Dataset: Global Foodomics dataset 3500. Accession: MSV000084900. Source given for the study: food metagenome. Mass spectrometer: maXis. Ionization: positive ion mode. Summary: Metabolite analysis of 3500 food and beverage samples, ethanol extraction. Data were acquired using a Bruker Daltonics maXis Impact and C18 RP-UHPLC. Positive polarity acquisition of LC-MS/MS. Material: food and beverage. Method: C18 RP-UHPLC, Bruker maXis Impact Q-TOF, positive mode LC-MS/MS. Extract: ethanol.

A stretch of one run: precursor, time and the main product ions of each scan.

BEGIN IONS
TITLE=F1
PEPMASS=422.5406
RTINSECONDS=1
131.001 100
149.012 76
167.023 57
228.998 13
END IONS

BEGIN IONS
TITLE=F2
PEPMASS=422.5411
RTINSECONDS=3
98.976 18
131.000 100
149.011 92
167.023 96
189.006 16
393.959 16
413.982 22
END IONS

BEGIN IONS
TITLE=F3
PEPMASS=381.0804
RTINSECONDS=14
129.030 5
134.023 2
138.037 6
150.037 3
155.026 4
156.037 15
157.039 3
161.032 3
162.036 6
165.042 9
171.043 8
173.031 5
183.040 3
184.050 3
191.037 3
192.048 8
193.056 10
194.072 7
200.044 9
201.053 42
202.061 100
203.054 27
205.069 14
223.068 6
239.045 7
241.080 3
265.079 5
381.081 30
END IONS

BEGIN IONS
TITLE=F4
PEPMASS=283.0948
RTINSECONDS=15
119.018 9
124.036 13
126.034 9
130.044 6
133.042 19
139.025 7
139.042 12
142.048 8
143.019 8
145.039 10
148.047 20
155.020 9
157.037 14
161.030 13
163.052 17
173.030 10
175.046 14
176.059 7
184.058 10
185.066 13
193.063 11
194.072 100
195.071 14
203.039 7
205.056 13
223.067 44
241.078 22
265.077 10
END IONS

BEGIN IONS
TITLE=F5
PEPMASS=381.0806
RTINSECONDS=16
129.031 5
138.036 4
148.044 2
150.036 4
156.037 11
162.037 2
165.042 6
171.042 8
184.052 3
192.047 7
193.056 9
194.072 7
200.045 6
201.053 26
202.061 100
203.054 15
205.069 8
223.066 3
239.046 5
265.080 3
381.081 15
END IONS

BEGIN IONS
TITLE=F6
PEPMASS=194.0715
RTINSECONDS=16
85.028 14
97.030 15
101.006 59
102.008 13
103.004 16
103.030 24
112.035 13
113.007 28
115.026 16
119.018 100
120.021 16
121.017 14
131.019 49
133.034 54
137.031 40
139.024 36
143.019 57
145.034 43
149.030 19
151.046 22
155.017 15
157.034 79
161.030 47
162.031 13
163.044 18
173.030 36
175.045 48
187.046 21
END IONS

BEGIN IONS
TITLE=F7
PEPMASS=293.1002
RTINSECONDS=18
98.975 11
111.020 7
119.016 9
120.025 22
125.018 6
128.023 8
129.031 42
134.023 6
138.036 33
141.031 8
147.031 10
150.036 16
156.037 39
158.998 7
162.036 8
163.044 8
165.043 12
171.042 23
175.045 6
177.009 7
184.050 6
192.046 11
193.056 15
201.053 19
202.061 100
221.033 7
239.045 23
257.057 10
END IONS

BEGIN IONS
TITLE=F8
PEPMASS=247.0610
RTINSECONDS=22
84.044 4
98.977 8
110.974 24
116.986 8
120.026 10
126.054 5
127.038 5
128.026 7
128.985 30
129.031 11
131.004 7
131.055 7
138.038 6
138.971 12
144.066 4
146.996 35
149.015 5
149.065 8
156.981 62
165.009 20
171.000 5
174.991 66
177.004 4
177.061 7
182.997 4
193.002 100
211.012 7
239.046 5
END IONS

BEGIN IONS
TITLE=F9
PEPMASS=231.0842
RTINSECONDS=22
70.064 19
93.019 4
96.080 9
98.058 2
98.974 6
107.018 2
111.027 2
113.008 3
114.053 8
114.091 4
116.068 4
120.025 3
124.075 3
129.033 5
131.018 7
131.055 3
133.033 3
142.086 100
143.089 7
147.006 3
147.050 6
149.029 6
149.065 9
170.080 4
185.068 3
187.063 2
203.079 6
229.155 81
END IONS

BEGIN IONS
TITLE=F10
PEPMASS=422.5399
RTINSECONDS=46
131.000 70
149.013 100
167.023 32
189.012 18
END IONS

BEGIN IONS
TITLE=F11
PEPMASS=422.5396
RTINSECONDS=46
131.000 80
149.012 100
167.022 35
205.069 23
230.934 19
353.055 24
END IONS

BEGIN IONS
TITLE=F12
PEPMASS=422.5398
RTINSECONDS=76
131.001 100
149.012 84
167.024 36
297.488 33
327.502 23
338.509 18
376.514 26
END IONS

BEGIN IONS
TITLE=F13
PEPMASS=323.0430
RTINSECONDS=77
85.026 6
116.964 8
116.987 5
131.001 6
132.960 9
134.974 17
144.955 6
146.975 8
148.989 41
149.012 12
159.013 13
161.022 6
162.985 10
163.038 23
164.984 100
168.982 6
172.953 6
176.983 5
177.020 10
186.998 10
205.019 31
206.995 19
213.023 5
219.018 5
228.977 5
231.035 7
261.045 20
END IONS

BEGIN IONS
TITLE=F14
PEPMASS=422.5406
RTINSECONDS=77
131.002 100
149.011 56
167.022 76
413.981 21
END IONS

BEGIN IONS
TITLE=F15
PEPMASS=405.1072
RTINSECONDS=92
131.001 4
149.013 16
167.024 7
203.004 6
203.022 6
221.014 17
239.023 60
240.027 8
257.034 100
258.035 9
275.043 9
295.050 7
313.060 44
314.062 4
331.074 20
END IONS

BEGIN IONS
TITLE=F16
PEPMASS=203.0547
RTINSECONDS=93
77.037 6
84.013 13
93.019 32
95.047 5
97.010 6
105.041 5
108.016 13
110.974 6
112.029 19
112.990 6
117.018 18
119.049 12
123.043 100
124.028 8
124.047 11
127.022 6
128.985 7
129.022 7
131.002 31
136.027 12
137.060 7
145.034 5
146.994 7
149.012 42
150.018 6
165.007 5
167.023 15
197.010 8
END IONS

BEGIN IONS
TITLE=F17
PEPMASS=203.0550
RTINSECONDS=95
84.014 11
91.051 9
93.020 30
95.049 10
98.973 7
99.016 7
103.003 5
105.018 5
108.016 21
112.027 40
112.989 7
117.020 29
119.049 8
121.028 5
123.043 100
124.028 15
127.025 10
128.984 8
131.002 39
136.029 18
137.058 6
138.027 10
147.041 8
149.013 31
160.994 5
165.054 7
167.022 18
197.014 7
END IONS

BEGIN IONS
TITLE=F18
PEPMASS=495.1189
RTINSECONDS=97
131.000 5
149.011 11
191.023 7
200.068 6
203.002 6
221.016 15
239.023 52
240.028 7
257.034 100
258.036 16
275.045 27
281.039 6
295.056 11
299.043 16
313.059 69
314.065 18
317.058 6
331.072 23
401.073 6
403.088 7
END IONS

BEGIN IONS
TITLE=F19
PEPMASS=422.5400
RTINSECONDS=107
131.003 75
149.013 100
167.025 49
223.047 14
227.077 14
233.024 19
249.070 41
393.968 28
END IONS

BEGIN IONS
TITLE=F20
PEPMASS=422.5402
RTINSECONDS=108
98.973 25
131.001 92
149.013 100
167.022 55
227.078 20
249.072 31
331.956 26
393.981 13
415.978 20
END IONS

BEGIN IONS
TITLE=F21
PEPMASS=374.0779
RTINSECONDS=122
131.001 4
135.042 15
145.030 9
149.012 5
163.039 100
164.043 13
197.040 4
213.011 4
215.056 7
231.017 4
273.035 5
END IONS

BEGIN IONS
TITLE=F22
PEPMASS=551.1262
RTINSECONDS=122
135.045 2
145.024 4
163.039 100
164.041 6
213.011 3
237.006 2
249.029 4
267.037 3
273.028 4
303.076 4
329.053 5
369.050 3
374.083 4
387.065 2
393.048 3
405.066 2
411.062 7
429.073 11
447.086 4
END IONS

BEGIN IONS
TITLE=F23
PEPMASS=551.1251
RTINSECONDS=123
135.045 4
145.028 9
149.017 3
163.039 100
164.043 14
191.024 3
231.015 3
237.011 3
249.030 5
255.018 6
273.032 8
303.075 3
329.052 3
374.077 4
375.052 3
405.065 3
411.066 17
412.065 3
429.070 16
END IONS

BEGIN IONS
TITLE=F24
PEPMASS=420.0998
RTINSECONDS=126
89.038 4
117.033 4
131.001 5
135.044 12
136.048 3
145.028 10
149.012 6
161.011 2
163.039 100
164.042 16
167.025 3
213.011 4
231.018 5
249.030 6
250.055 4
255.018 4
267.036 4
273.029 11
291.034 2
299.040 3
323.048 2
341.056 3
359.067 3
387.064 4
393.043 2
393.966 3
405.073 3
411.059 10
END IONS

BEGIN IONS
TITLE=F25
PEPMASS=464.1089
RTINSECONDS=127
135.042 14
145.029 10
161.012 6
163.039 100
164.045 6
249.025 8
273.028 6
351.032 6
405.072 5
411.065 10
429.074 16
END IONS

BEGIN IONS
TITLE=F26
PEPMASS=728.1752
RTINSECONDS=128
163.039 77
164.043 8
215.054 4
355.098 5
374.078 11
375.129 10
377.009 2
377.086 100
378.091 11
411.064 5
429.068 4
551.128 3
585.112 7
622.025 7
END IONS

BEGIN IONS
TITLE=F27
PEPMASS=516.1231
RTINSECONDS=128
85.026 5
97.029 6
145.028 6
163.039 100
164.043 12
231.019 11
249.031 9
255.020 9
273.030 10
321.041 9
393.050 6
411.063 15
429.067 16
END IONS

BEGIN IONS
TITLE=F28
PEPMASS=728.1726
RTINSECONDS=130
163.039 67
164.044 8
167.021 3
355.102 4
374.078 11
375.126 8
377.085 100
378.093 13
383.076 2
411.069 3
429.073 9
498.051 3
585.112 4
622.038 9
711.147 5
END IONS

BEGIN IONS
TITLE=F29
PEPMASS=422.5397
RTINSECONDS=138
98.972 16
131.002 80
147.043 24
149.012 100
163.038 13
167.025 94
393.980 20
415.975 14
END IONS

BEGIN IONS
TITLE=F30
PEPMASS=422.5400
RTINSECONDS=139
98.976 13
100.988 14
112.990 25
131.001 100
149.012 96
167.024 45
249.031 18
269.082 17
295.061 26
307.996 15
END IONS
